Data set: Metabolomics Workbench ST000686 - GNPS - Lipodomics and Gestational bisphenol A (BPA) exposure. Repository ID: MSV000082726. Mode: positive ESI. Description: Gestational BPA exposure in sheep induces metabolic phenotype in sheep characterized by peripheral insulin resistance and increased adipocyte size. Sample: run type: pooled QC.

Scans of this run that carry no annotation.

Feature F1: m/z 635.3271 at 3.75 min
# top
635.3222
# high
579.2617
# mid
523.1969 467.1352 219.1721
# low
163.1095 279.1114 361.0949 335.1741 594.1396 271.2047 223.0487 241.1910 215.1402 297.1224 411.0736 159.0824 305.0349 417.1517 633.3525 549.2504

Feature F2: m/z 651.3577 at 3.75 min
# top
651.3534
# mid
595.2916 353.1850
# low
539.2318 634.3090 649.2735 165.0307 297.1225 253.0964 243.1119 241.0624

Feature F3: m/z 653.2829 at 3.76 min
# top
653.2780
# mid
597.2167 541.1547 636.3235
# low
329.0962 409.0601 485.0909 580.2607 413.2617 352.9971 273.0348

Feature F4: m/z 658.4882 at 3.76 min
# top
658.4848
# high
177.0894
# low
459.2581 133.0635 221.1158

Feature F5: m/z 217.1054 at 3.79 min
# top
217.1043
# mid
98.9760
# low
83.0483 173.0792

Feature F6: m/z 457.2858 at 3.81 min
# top
401.2221 457.2831
# high
397.2896 345.1591
# mid
323.2242 285.1681 337.2415 289.0970 397.2616 415.2981 355.2470 173.0441 341.2396 155.0309 354.9007
# low
59.0667 408.3558 439.2668 396.9177 88.1100

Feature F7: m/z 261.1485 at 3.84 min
# top
98.9752
# high
139.9999 159.0311 99.9786
# mid
160.0332 141.0039 158.9963 201.0639 141.0397 219.0920 140.9616 178.0069 177.0444 99.0085 178.0435 116.9847 244.1984 200.0553
# low
158.0109 201.0259 160.0101 144.9284 57.0769 218.9531 201.0795 71.9524 160.0011 149.1287 64.9818 140.9825

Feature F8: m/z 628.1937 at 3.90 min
# top
371.1004 355.0691
# high
628.1937 223.0625 445.1191
# mid
281.0494 341.0171 266.9985 429.0870 297.0825 593.1571 611.1667
# low
207.0308 285.0081 299.0612 241.0732 359.0273 73.0476 389.1111 225.0414

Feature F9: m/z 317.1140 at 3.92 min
# top
256.9619 317.1156
# high
274.9724
# mid
214.9518 98.9747 172.9446 257.2452 197.0535
# low
136.9194 256.9381 215.0511 196.9242 105.0720

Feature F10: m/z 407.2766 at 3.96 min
# top
407.2756
# mid
363.2850 389.3399
# low
375.3279 286.9717 389.3640 165.0197 121.0995 167.0355 161.1314

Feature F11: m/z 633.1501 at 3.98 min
# top
633.1478
# low
184.0715 374.1019 456.3377 224.0656 360.0580 631.4338 573.1180 572.8578 357.0709 88.1151 393.2991

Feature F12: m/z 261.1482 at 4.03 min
# top
98.9750
# high
159.0337 261.1492 140.0016 141.0394 140.9650
# mid
160.0332 99.9775 141.0041 201.0609 178.0500 160.0032 116.9865
# low
146.0898

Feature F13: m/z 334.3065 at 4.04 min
# top
334.3058
# mid
256.9632 256.8766 214.9541
# low
135.1181 299.2169 257.0367 101.0584

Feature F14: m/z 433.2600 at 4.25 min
# top
433.2580
# mid
351.2570 313.2743 177.1231
# low
89.0597 377.0945 279.1126 121.1035 250.9184

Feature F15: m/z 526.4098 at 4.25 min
# top
177.0892 526.4088
# mid
327.1789 133.0632 509.4136
# low
491.4317 477.3850 365.1416

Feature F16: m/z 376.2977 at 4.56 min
# top
256.9639
# high
376.2978 274.9740
# mid
256.9988 214.9493 341.2985 317.0181 316.9026 98.9727 256.9252
# low
345.3203

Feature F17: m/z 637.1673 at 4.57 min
# top
581.1035 637.1652
# mid
479.0818 581.2388 620.2945 463.0409 525.1770
# low
192.9590 417.0789 328.9745 579.2702

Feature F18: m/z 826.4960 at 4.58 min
# top
826.4964
# mid
808.5733
# low
184.0721 608.3298 390.1618 185.0742 823.8233

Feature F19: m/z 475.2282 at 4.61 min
# top
419.1639 475.2253
# high
418.1606
# mid
147.0202 363.1015 148.0215 306.0362 363.2014
# low
149.0241 417.1554 229.0018 148.1182 165.0293 363.1698 362.0977 305.0313 307.0385 362.1951 231.0053 251.0462 147.1162 419.2576 57.0714 211.9950 361.0931 307.1073 167.0364 419.2391 230.0072

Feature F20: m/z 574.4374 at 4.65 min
# top
574.4431
# high
102.1271
# mid
469.3562 501.2749 473.3153 557.3257 361.1988 501.2483
# low
411.3068 557.3466 239.2328 101.1136

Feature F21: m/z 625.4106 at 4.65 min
# top
565.2454
# high
509.1831 625.4085
# mid
453.1186 223.0494 621.3038 279.1116 119.0842 433.1501 271.2038 335.1753 297.1228
# low
397.0565 215.1419 513.1912 512.1919 569.2563 241.0601 377.0890 321.0234 281.1248 244.9943 213.1649 243.1715 159.0788

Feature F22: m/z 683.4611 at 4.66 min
# top
623.3129
# mid
622.3096 511.1895 643.2892 567.2511 510.1867 566.2485
# low
621.3074 455.1243 509.1850 336.1798 454.1237

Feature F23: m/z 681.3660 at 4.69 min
# top
621.3086 565.2466
# high
509.1835
# mid
453.1218 335.1768 279.1140 271.2052 223.0511 215.1423
# low
681.3704 397.0591 619.3097 241.1942 243.1733 297.1241 213.1628

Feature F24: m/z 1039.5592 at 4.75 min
# top
1039.5615 729.4092
# high
729.9134 728.9072
# mid
478.3271 341.1781 479.3313
# low
979.5075 980.4846 504.3458 643.2919 962.4811 409.7527 418.7593 419.2620 359.1870 979.4666 1009.4124 720.9199

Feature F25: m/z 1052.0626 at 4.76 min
# top
1052.0670 741.9153
# high
742.4165
# mid
478.3273 741.4119 1005.5109 431.7641 367.1948
# low
479.3311 385.2001 979.4774 504.3426 740.9067 422.7660 915.4905

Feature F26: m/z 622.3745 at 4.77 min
# top
510.1879 566.2497
# high
509.1845 454.1260 336.1806
# mid
279.1144 453.1221 223.0513 272.2090 280.1177 335.1771 434.1576 565.2474 271.2055 433.1534 224.0547 215.1425 398.0633 216.1460 397.0597 620.3139
# low
244.9972 377.0908 241.0620 378.0942 321.0286 159.0801 297.1245 147.1166 57.0730 244.1773 243.1740 242.1982 298.1280 213.1632 241.1946

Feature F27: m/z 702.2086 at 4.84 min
# top
644.2937 702.2120
# high
355.0688 371.0995 429.0878 445.1181
# mid
341.0173 643.2896 281.0515 667.1754 223.0625 297.0817 266.9988
# low
359.0272 184.0729 207.0323 685.2316 299.0627 315.0923 73.0479

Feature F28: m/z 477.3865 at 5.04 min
# top
477.3902
# mid
445.3648 250.1770 59.0621 459.4137 361.0924
# low
392.9805 417.1562 417.0086 417.3805 403.3586 215.1401 442.3300 417.1487 459.3881 255.1201 365.1786 335.1785 137.0556 223.0503 210.9860 460.2806 459.3666 389.3574 305.0340 193.1170 181.0841 427.3565 338.8654 271.2029 57.0674

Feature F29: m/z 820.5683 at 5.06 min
# top
761.4707
# high
637.4779
# mid
184.0723 802.5726
# low
817.9174

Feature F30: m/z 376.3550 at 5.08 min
# top
376.3533
# high
256.9625
# mid
274.9743 298.8931
# low
341.3046 334.8940 88.1096 98.9762 261.0410

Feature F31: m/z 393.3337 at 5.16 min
# top
393.3330
# mid
149.0214 150.0264 151.0267
# low
168.0336 184.0729 169.0371 167.0339 361.3118 281.1693 71.0892 263.1521 57.0714 375.3613 280.1645 67.0628 114.1341 113.1329 121.0284

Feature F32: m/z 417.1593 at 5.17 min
# top
417.1560
# mid
357.2470 184.0716 279.1132 361.0924 357.7487 335.1756
# low
271.2040 215.1419 229.0011 341.3104 223.0524 305.0320 147.1137 165.0332 147.0220 400.3473 57.0725 341.1775 162.9463 161.1308 147.1245 105.0732 124.9985 213.1647 155.0841 335.1202 141.0696 119.0849 117.0688 128.0633 55.0583 399.3553 348.2430 86.0985

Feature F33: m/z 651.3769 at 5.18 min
# top
651.3781
# high
581.1040
# mid
363.1717 307.1114 475.2976 479.0800 159.0792
# low
251.0474 606.3141 419.2344 649.3619 591.2521 531.0722 182.9616 192.9588

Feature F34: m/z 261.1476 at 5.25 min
# top
98.9760
# high
99.9802 139.9993 141.0053 160.0351
# mid
159.0317 141.0416 178.9546
# low
158.0150 54.9847

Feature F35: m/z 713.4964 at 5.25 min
# top
713.4963
# mid
654.4246 184.0716
# low
530.4331 162.9537 86.0962 88.1119 104.1062

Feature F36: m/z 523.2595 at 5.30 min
# top
523.2593
# high
159.0793
# mid
159.0192 215.0824 107.0495 131.0844
# low
253.1210 131.0492 141.0685 117.0699 144.0562 145.0640 133.0644 147.0806 505.4690 129.0705

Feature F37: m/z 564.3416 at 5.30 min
# top
564.3414 219.1732
# high
346.1758
# mid
260.1635
# low
203.1411 217.1568 303.1689

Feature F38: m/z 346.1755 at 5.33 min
# top
346.1747
# high
260.1634
# mid
149.0208 329.0057 244.1307 159.1154 98.9831 144.0914
# low
57.0710 161.1003 158.1103 98.9941 188.0661 176.9874 329.0767 303.1663 131.0842 252.9945 330.0059 286.1653

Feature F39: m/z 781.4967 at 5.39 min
# top
781.4976 723.5385
# mid
664.4631 540.4697
# low
184.0715 721.2977 722.4631

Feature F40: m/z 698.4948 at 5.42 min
# top
698.4951
# mid
653.4366 119.0849 639.4509
# low
515.4605 519.3677 385.2939 638.4517 639.3741 514.4563 129.0526 135.0793
